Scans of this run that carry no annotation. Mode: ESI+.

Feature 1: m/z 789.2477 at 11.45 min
strong (>30%): 789.2455
medium (5-30%): 649.4820 726.5322 737.5460 740.2065 740.5477 740.8781 741.2063
weak (<5%): 347.2180 467.3350 496.3597 504.3549 598.4268 725.8784

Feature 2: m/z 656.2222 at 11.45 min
strong (>30%): 656.2199
medium (5-30%): 144.0841 252.1846 295.6983 388.9428 438.3203 460.3241 513.7275 518.2795 547.3954 562.9115 591.4222 635.4514 652.0075

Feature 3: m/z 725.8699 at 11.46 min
strong (>30%): 725.8707
weak (<5%): 380.2637 389.2730 409.2885 438.3086 447.3164 467.3339 496.3558 525.3741 563.4093 621.4511 679.4923 706.1788 706.8608

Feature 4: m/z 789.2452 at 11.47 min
strong (>30%): 789.2452
medium (5-30%): 438.3074 489.8593 740.2076 740.5509 740.8815 741.2206 741.5404 741.8813
weak (<5%): 447.3234 496.3557 496.8580 591.4120 746.2083

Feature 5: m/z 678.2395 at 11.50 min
strong (>30%): 678.2400
medium (5-30%): 306.2282 341.2261 373.2492 375.2580 402.2888 409.2977 447.3664 521.3542 611.4012 635.0750 645.2069 676.3087 676.5152

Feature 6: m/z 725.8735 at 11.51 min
strong (>30%): 725.8731
weak (<5%): 186.1344 389.2744 409.2894 438.3121 447.3179 467.3377 467.8401 496.8589 505.3640 525.3801 554.4059 621.4545 679.4970

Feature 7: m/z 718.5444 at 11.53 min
strong (>30%): 351.2450 380.2687 389.2735 409.2892 409.7885 438.3102 438.8135 447.3181 467.3320 467.8361 496.3647 525.3798 554.3977 583.4250

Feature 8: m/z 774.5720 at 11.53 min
strong (>30%): 774.5714
medium (5-30%): 725.5363 725.8712 726.2084 726.5385 726.8764 727.5441
weak (<5%): 380.2625 409.2862 424.2916 467.3365 725.9672 726.1245 726.2789

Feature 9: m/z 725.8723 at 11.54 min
strong (>30%): 725.8727
weak (<5%): 380.2650 409.2897 409.7902 438.3123 447.3191 467.3357 467.8345 496.3567 496.8609 525.3782 525.8779 563.4096 621.4528

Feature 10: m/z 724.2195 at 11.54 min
strong (>30%): 186.1349 351.2453 380.2668 389.2722 409.2896 438.3111 447.3197 467.3351 467.8368 496.3588 496.8578 505.3654 525.3773 621.4523

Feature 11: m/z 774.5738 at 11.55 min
strong (>30%): 774.5729
medium (5-30%): 725.5353 725.8713 726.2064 726.5372 726.8759
weak (<5%): 117.0955 157.1291 186.1324 453.8242 477.3374 482.8427 569.4319 737.5519

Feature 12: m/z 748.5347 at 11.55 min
strong (>30%): 725.5344 725.8712 726.2054
medium (5-30%): 158.9761 706.5341 726.3681 726.5433 726.8758 727.2041 727.5359 727.8701 745.2123 745.5637 746.2679

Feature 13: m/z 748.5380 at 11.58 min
strong (>30%): 725.5430 725.8721 726.2064 726.5410
medium (5-30%): 373.2615 621.4470 713.7766 725.6962 726.8784 727.0551 727.1959 744.8912 745.2338 746.2143

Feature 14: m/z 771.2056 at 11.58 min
strong (>30%): 725.5345 725.8742 726.2060 726.5383
medium (5-30%): 117.0987 409.2872 424.3022 467.3375 482.3438 525.3841 621.4561 726.0300 726.8727 727.2161

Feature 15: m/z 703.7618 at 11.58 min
strong (>30%): 701.8445 703.7601
medium (5-30%): 158.9750 361.0475 410.2805 425.2984 467.3463 496.3569 518.3827 547.7231 598.4574 620.9536 700.2497 702.1740

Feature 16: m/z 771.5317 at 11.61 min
strong (>30%): 725.5396 725.8749 726.2101 726.5441
medium (5-30%): 396.2811 419.2911 438.3091 447.3133 511.8666 525.3848 554.4031 725.2465 726.8783 737.5306

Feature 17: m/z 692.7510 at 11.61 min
strong (>30%): 410.2762 692.7499
medium (5-30%): 187.1272 317.1948 357.9338 382.9153 383.9236 411.9490 417.7880 424.3189 512.3574 671.4958 677.6816 689.5037

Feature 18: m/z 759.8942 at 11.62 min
strong (>30%): 759.8932
medium (5-30%): 229.1658 438.3115 438.8060 460.3256 489.8510 576.4097 725.5399 740.2240 740.5477
weak (<5%): 107.9734 215.1655 266.1898 662.4882

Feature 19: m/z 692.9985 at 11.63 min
strong (>30%): 692.9963
medium (5-30%): 165.1077 287.1776 338.2324 350.2330 389.7560 411.9597 476.3249 510.8449 511.3340 678.2228 684.9336 686.4976 691.4283

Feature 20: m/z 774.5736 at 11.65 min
strong (>30%): 774.5760
medium (5-30%): 725.5419 725.8749 726.1997 726.5399
weak (<5%): 230.1618 419.2877 424.3011 438.3051 453.3187 467.8411 511.3675 525.3802 726.8723

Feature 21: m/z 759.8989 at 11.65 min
strong (>30%): 759.8981
medium (5-30%): 547.3851 740.5482
weak (<5%): 117.0978 373.2569 375.2590 402.2884 438.3103 447.3195 460.8195 467.8532 605.4265 605.4344 725.7121

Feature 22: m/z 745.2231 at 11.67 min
strong (>30%): 725.8763 745.2234
medium (5-30%): 438.3141 525.8743 725.5434 726.2074 726.5480
weak (<5%): 389.2728 409.7942 496.3648 525.3866 726.8663 738.5592 741.5500

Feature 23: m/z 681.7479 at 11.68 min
strong (>30%): 681.7467
medium (5-30%): 151.0962 195.7921 305.1732 314.2096 389.2813 424.3005 425.9676 439.3110 540.3909 562.9130 591.4177 649.4611 679.0109

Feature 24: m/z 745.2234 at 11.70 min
strong (>30%): 745.2215
medium (5-30%): 158.9764 409.2915 438.3070 467.3352 525.3817 725.5416 725.8702 725.9344 726.2042 726.5429
weak (<5%): 215.1589 447.3076 679.4936

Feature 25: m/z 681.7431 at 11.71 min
strong (>30%): 681.7440
medium (5-30%): 343.2369 343.9126 344.2371 402.2814 468.8318 500.9593 506.3622 512.3584 526.3622 554.4128 628.4750 676.1183 678.9954

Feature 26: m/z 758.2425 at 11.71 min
strong (>30%): 175.1392 402.2802 409.2904 431.3061 438.3127 447.3156 460.8262 489.3546 491.3485 496.3571 505.3679 547.3940 554.4031 679.4904

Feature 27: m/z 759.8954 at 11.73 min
strong (>30%): 759.8952
weak (<5%): 117.0944 186.1342 375.2523 402.2787 431.8039 438.3082 460.3187 489.3473 496.3535 505.3611 518.3687 621.4495 634.4578

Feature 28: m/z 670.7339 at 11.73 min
strong (>30%): 670.7318
medium (5-30%): 151.0875 158.1021 162.9999 174.0876 230.9985 402.2737 425.2790 468.3218 507.3400 589.3451 649.9785 667.4485 667.8234

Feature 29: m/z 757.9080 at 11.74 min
strong (>30%): 243.1678 351.2521 373.2585 380.2664 389.2706 431.3027 431.8021 432.3142 438.8155 467.3382 489.8502 496.3604 518.3693 737.5359

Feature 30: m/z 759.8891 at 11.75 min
strong (>30%): 759.8897
weak (<5%): 117.0958 313.2122 380.2676 402.2775 438.3065 460.3210 489.3406 505.3609 525.3719 547.3925 547.8904 576.4151 605.4546

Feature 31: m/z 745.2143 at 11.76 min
strong (>30%): 745.2135
medium (5-30%): 438.3134
weak (<5%): 380.2667 389.2679 409.2855 447.3126 467.3308 467.8281 468.3336 496.3553 525.3685 554.3981 621.4487 725.5388

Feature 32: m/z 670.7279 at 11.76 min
strong (>30%): 670.7274
medium (5-30%): 117.0976 163.0056 403.7695 410.3271 446.2966 447.3114 461.3282 489.3373 569.4070 577.3997 613.4213 667.2342 667.4350

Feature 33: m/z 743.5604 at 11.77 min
strong (>30%): 175.1433 438.3103 438.8142 447.3114 467.3317 467.8229 496.3513 496.8575 563.4072 583.9299 737.5368 740.1989 740.2640 740.5275

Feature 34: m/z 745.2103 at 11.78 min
strong (>30%): 745.2102
weak (<5%): 117.0953 331.2230 389.2694 409.2854 438.3044 438.8091 447.3117 467.3298 467.8334 496.3516 526.3900 679.4919 737.5342

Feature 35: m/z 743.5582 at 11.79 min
strong (>30%): 157.1125 197.1240 342.2335 389.2672 409.2804 438.3062 447.3113 467.3251 505.3567 525.3742 563.4018 583.4198 737.5297 740.5280

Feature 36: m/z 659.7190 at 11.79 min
strong (>30%): 447.8098 525.3687 659.7166
medium (5-30%): 158.9681 187.1184 255.0700 351.2454 447.3093 540.3743 554.8873 555.3939 562.4020 656.7244 657.3474

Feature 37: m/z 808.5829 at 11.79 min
strong (>30%): 808.5869
medium (5-30%): 322.2177 330.2190 431.2972 431.8134 562.3872 665.4731 745.2053 752.0690 759.5603 759.8878 760.2203 760.5580 760.8811

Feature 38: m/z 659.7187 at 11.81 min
strong (>30%): 659.7156
medium (5-30%): 264.2014 354.9026 355.0026 379.2568 417.2810 419.2711 460.3139 526.3635 529.7186 548.8770 613.5142 656.4614 657.9126

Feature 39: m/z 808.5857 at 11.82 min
strong (>30%): 808.5868
medium (5-30%): 157.1071 348.2193 352.2373 405.2701 438.2971 709.5104 744.5266 744.8745 745.8658 759.5576 759.8892 760.2184 760.8716

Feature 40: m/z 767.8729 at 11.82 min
strong (>30%): 744.8763 745.2136 745.5427 745.8788 746.2118
medium (5-30%): 117.0954 726.1763 744.9474 745.4653 746.5323 751.0502 764.5439 765.2277 765.5571

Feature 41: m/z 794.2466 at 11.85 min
strong (>30%): 745.2084 745.5369 745.8840 794.2452
medium (5-30%): 337.2201 432.2775 438.3089 546.3737 665.4649 709.5101 737.5490 744.8823 746.2081 746.5563

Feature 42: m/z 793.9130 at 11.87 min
strong (>30%): 744.8766 745.2104 745.5464 793.9153
medium (5-30%): 115.0802 460.3214 467.8278 539.8802 554.9045 569.4133 605.4378 745.8807 746.5151 746.5510

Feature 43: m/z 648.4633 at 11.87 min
strong (>30%): 366.7476 373.2455 577.4031 643.0635 645.1952 645.4685 648.4623
medium (5-30%): 313.7112 359.2425 458.3477 482.3433 574.4411 635.4486 644.6121

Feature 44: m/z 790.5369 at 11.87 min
strong (>30%): 744.8737 745.2113 745.5491 745.8809
medium (5-30%): 257.8461 438.3134 467.3262 468.3396 709.4958 745.3443 746.2104 746.5517 759.8715 788.9068

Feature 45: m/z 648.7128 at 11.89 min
strong (>30%): 648.7145
medium (5-30%): 245.1794 255.0353 275.1647 299.2061 343.2366 388.2463 417.2785 496.3897 525.3752 598.4149 598.6970 600.3082 635.4391

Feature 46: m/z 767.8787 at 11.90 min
strong (>30%): 744.8806 745.2076 745.5458 745.8842
medium (5-30%): 576.4063 726.2166 739.9745 745.6234 746.2182 746.5550 763.5317 764.2231 764.5602 764.8901

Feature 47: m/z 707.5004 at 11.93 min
strong (>30%): 707.5075
medium (5-30%): 166.1038 177.1292 235.0330 330.2080 391.2660 409.2928 431.2891 461.3152 488.3394 591.4133 637.9574 671.4752 692.9885

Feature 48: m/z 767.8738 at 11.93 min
strong (>30%): 744.8802 745.2125 745.5483 745.8779 746.2170
medium (5-30%): 158.9702 635.4493 729.2790 745.4164 764.2194 764.5585 764.8956 765.2287 765.5563

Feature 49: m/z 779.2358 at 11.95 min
strong (>30%): 779.2317
medium (5-30%): 187.1431 225.0255 243.1781 273.1987 313.2177 327.2390 430.2991 489.3443 505.3559 607.4484 759.5600 760.2293 771.0625

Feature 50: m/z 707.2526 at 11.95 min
strong (>30%): 707.2492
medium (5-30%): 265.1849 269.1785 353.1784 353.8886 425.7892 479.3204 511.3818 569.4144 576.9009 591.9008 598.4207 660.4545 670.9591

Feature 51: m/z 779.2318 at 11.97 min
strong (>30%): 779.2299
medium (5-30%): 175.1353 255.0686 431.2879 447.2996 460.3109 554.3851 605.4185 663.9799 707.7411 718.2462 759.8917
weak (<5%): 150.1023 373.2453

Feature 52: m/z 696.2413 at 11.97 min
strong (>30%): 696.2443
medium (5-30%): 180.1170 288.1833 319.1804 337.2439 356.0036 389.2433 396.7707 432.8004 557.0657 593.4125 613.9460 659.9678 692.7459

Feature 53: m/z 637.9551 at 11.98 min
strong (>30%): 117.0994 133.0000 221.0494 354.1268 381.2561 388.2517 401.2757 467.9069 488.0068 498.2042 525.8741 591.3755 634.6782 637.9525

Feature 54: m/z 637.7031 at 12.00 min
strong (>30%): 637.7013
medium (5-30%): 132.9942 133.0917 160.9171 163.0018 294.9462 320.2076 342.2200 371.7635 391.2384 408.2692 411.2834 451.7932 634.2731

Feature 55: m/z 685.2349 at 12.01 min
strong (>30%): 670.9768 685.2365
medium (5-30%): 115.0817 204.0684 214.0971 381.7532 410.2702 438.7973 467.3352 483.9881 496.3557 526.3538 681.2644 682.2418

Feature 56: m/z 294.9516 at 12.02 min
strong (>30%): 115.9694 117.9633 158.9701
medium (5-30%): 51.9329 118.9693 133.9788 135.9810 159.9812 160.1187 172.0962 184.9895 211.9566 215.0960 276.1863

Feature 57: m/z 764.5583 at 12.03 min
strong (>30%): 764.5546
medium (5-30%): 438.3069 496.8576 505.3592 525.3575 583.9109 744.8640 745.2054 745.5367
weak (<5%): 157.1042 342.7498 380.2547 467.3165 554.3920

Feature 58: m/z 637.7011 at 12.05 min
strong (>30%): 637.6987
medium (5-30%): 137.1209 191.1387 226.9616 261.0841 397.2599 410.2740 467.8188 525.3463 540.4706 583.9367 600.9445 634.6906 635.2867

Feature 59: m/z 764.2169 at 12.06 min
strong (>30%): 764.2168
medium (5-30%): 351.7383 380.2557 389.2620 438.3026 467.3292 525.3734 737.5327 745.1988 745.5428 760.5298
weak (<5%): 175.1423 496.8581 738.5099

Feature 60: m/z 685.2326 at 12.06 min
strong (>30%): 685.2322
medium (5-30%): 97.0689 151.0847 233.8217 388.2576 465.3109 469.9796 547.9883 554.9115 598.4227 599.2108 648.9660 681.6813 682.2354

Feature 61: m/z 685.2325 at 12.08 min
strong (>30%): 685.2277
medium (5-30%): 89.0596 197.1236 256.2807 327.1036 359.7274 395.7606 410.7778 439.4017 474.9900 523.3583 579.3893 611.7557 680.6152

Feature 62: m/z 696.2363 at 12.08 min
strong (>30%): 696.2374
medium (5-30%): 186.1225 219.1688 230.1180 255.0674 267.0789 411.2677 417.2885 482.3309 528.3638 555.8827 577.8782 598.3965 683.4707

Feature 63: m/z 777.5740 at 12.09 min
strong (>30%): 373.2474 375.2455 380.2576 402.2707 402.7775 409.2789 431.7961 460.3106 467.3197 489.3411 496.8489 576.4072 605.4244 679.4814

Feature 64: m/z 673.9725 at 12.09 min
strong (>30%): 163.0031 172.1091 306.6938 327.2331 381.2529 473.1680 497.3351 512.3158 598.4205 633.4505 649.1738 664.8887 670.9725 673.9769

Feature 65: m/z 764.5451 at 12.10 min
strong (>30%): 764.5443
weak (<5%): 371.2491 380.2579 380.7623 389.2590 409.2806 409.7812 437.7953 438.3010 447.3028 467.3215 496.3416 525.3613 744.8570

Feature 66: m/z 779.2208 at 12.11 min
strong (>30%): 779.2206
weak (<5%): 233.1749 351.2350 409.2726 438.8014 467.3219 489.3271 518.3522 518.8590 547.3737 621.4373 634.4492 737.5387 738.5198

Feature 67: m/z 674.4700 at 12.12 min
strong (>30%): 674.4716
medium (5-30%): 90.9754 172.1132 300.1886 373.2411 425.2834 438.2913 453.2921 475.3429 541.3716 563.3910 565.3887 583.4075 670.4568

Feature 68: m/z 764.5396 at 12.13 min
strong (>30%): 764.5402
medium (5-30%): 438.2950
weak (<5%): 302.2076 313.2050 409.2681 467.3197 467.8193 525.3590 554.3750 554.8879 612.4209 621.4283 670.9598 737.5092

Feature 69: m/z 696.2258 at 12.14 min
strong (>30%): 696.2271
medium (5-30%): 80.9482 144.0885 177.1241 353.2068 440.2629 447.3489 496.3314 585.3774 621.4309 683.4291 685.4534 692.1892 692.7290

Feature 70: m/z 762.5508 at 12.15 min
strong (>30%): 380.2514 389.2599 409.2705 409.7744 438.2953 438.7956 447.2942 467.3163 496.3419 525.3596 525.8588 555.3832 563.3845 583.9088

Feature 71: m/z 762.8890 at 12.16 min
strong (>30%): 117.0921 380.2607 389.2583 409.7718 438.2933 438.7977 447.3038 467.3211 496.3364 496.8358 525.3629 525.8571 679.4743 737.5162

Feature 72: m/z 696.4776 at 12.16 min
strong (>30%): 90.9773 389.2528 410.2953 461.3169 467.3367 494.6588 534.3629 663.4570 696.4791
medium (5-30%): 133.0888 447.3659 624.1117 642.7788 680.7100

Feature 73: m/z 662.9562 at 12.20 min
strong (>30%): 158.9667 232.0889 352.9089 366.7516 387.2342 426.2822 503.3638 503.6850 512.6791 541.3735 555.3483 581.8547 655.5236 662.9586

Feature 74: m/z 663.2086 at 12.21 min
strong (>30%): 431.7890 663.2126
medium (5-30%): 158.9780 351.2304 377.2457 388.2599 467.3227 468.3193 475.3163 475.3580 552.4196 600.8724 615.4326 627.4551

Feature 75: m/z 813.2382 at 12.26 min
strong (>30%): 764.5500 764.8694 813.2409
medium (5-30%): 134.0931 143.0930 186.1230 424.2801 483.8296 495.3319 759.0961 764.2104 764.3201 765.2131 798.8249

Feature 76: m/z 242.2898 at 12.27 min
strong (>30%): 142.1618 186.2241 242.2882
medium (5-30%): 100.1139 116.9745 128.1460 130.1611 143.9743 159.0932 167.0385 167.0744 184.2137 187.2231 201.1131

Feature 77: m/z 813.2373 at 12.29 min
strong (>30%): 764.2002 764.5397 813.2374
medium (5-30%): 219.1427 230.1455 233.1792 453.3112 467.7685 496.3297 511.8375 627.9277 764.8750 765.2146 765.5491

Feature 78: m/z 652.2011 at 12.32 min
strong (>30%): 652.2046
medium (5-30%): 99.0855 195.1558 221.0067 244.1966 373.2471 373.7440 377.2302 497.3429 518.3574 524.3353 553.3964 601.3694 637.9307

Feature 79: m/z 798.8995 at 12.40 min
strong (>30%): 798.8975
medium (5-30%): 402.2887 431.2843 438.2935 448.2971 467.3242 489.3274 518.3285 525.3543 554.3867 563.3912 679.5013 735.8736 751.8410

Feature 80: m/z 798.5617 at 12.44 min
strong (>30%): 798.5651
medium (5-30%): 518.3388 545.8884 605.4277 665.4590
weak (<5%): 215.1501 344.7223 402.2761 431.7794 438.1644 576.3913 721.4860 758.7516 762.2987

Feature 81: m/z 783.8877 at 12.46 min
strong (>30%): 783.8918
medium (5-30%): 139.0810 371.2447 409.2720 438.2935 467.3171 496.3484 505.3447 621.4462 679.4625 721.2601 764.5501
weak (<5%): 738.5252 770.8227

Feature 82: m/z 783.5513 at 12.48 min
strong (>30%): 783.5522
medium (5-30%): 313.2047 373.2316 380.2627 409.7723 431.1049 438.2897 467.3144 467.8165 496.3439 554.3906 583.3995 764.5441 781.8295

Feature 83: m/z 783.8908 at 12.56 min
strong (>30%): 783.8920
medium (5-30%): 380.2554 467.3213
weak (<5%): 313.2026 409.2781 438.3040 447.3113 525.8693 554.3890 564.3972 583.9056 679.4634 737.5266 764.2089

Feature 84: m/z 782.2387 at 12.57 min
strong (>30%): 247.8311 313.2090 331.2256 380.2578 409.2746 438.3036 438.8023 467.8202 468.3238 496.8496 554.3803 554.8873 612.9329 621.4353

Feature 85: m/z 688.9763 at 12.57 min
strong (>30%): 688.9761
medium (5-30%): 118.0956 367.9034 374.2334 425.2908 429.9567 454.2949 504.0034 512.3162 512.3477 551.3517 558.0518 606.3983 635.4490

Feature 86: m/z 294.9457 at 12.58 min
strong (>30%): 115.9655 117.9608
medium (5-30%): 90.9769 116.9774 118.9596 119.9595 133.9792 149.0662 151.9881 158.9688 229.9615 247.9778 254.2855 293.2191

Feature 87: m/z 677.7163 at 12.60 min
strong (>30%): 677.7166
medium (5-30%): 115.0795 223.8413 327.2342 367.2280 388.3189 400.2675 402.7692 451.2990 482.3258 493.3286 519.3527 630.4869 674.9825

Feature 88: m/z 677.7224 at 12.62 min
strong (>30%): 677.7164
medium (5-30%): 162.9987 318.9506 322.2112 373.2427 421.2736 422.1104 439.2848 547.3760 562.3794 569.9287 646.6221 655.6159 663.1967

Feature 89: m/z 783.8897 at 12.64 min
strong (>30%): 783.8910
medium (5-30%): 438.2999
weak (<5%): 186.1262 215.1534 233.1759 273.6992 380.2580 409.2776 447.2982 496.3389 525.3669 612.9179 737.5270 780.5608

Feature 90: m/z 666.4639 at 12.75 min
strong (>30%): 666.4622
medium (5-30%): 117.0982 151.1046 344.2205 388.2599 391.8878 409.9380 417.2615 456.2958 512.3553 591.4077 634.4260 640.0918 642.4377

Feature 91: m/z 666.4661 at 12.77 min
strong (>30%): 395.2568 666.4637
medium (5-30%): 89.0007 89.0626 158.0934 158.9697 193.0100 314.0424 366.2389 419.2774 473.9949 527.3410 540.3626 613.9408

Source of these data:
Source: Mus musculus
Instrument: maXis
Material: feces
Treatment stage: Treatment
Treatment: GOS in drinking water
Time: day of treatment: d4
Method: C18 reverse phase, positive ESI LC-MS/MS
Tags: Metabolomics
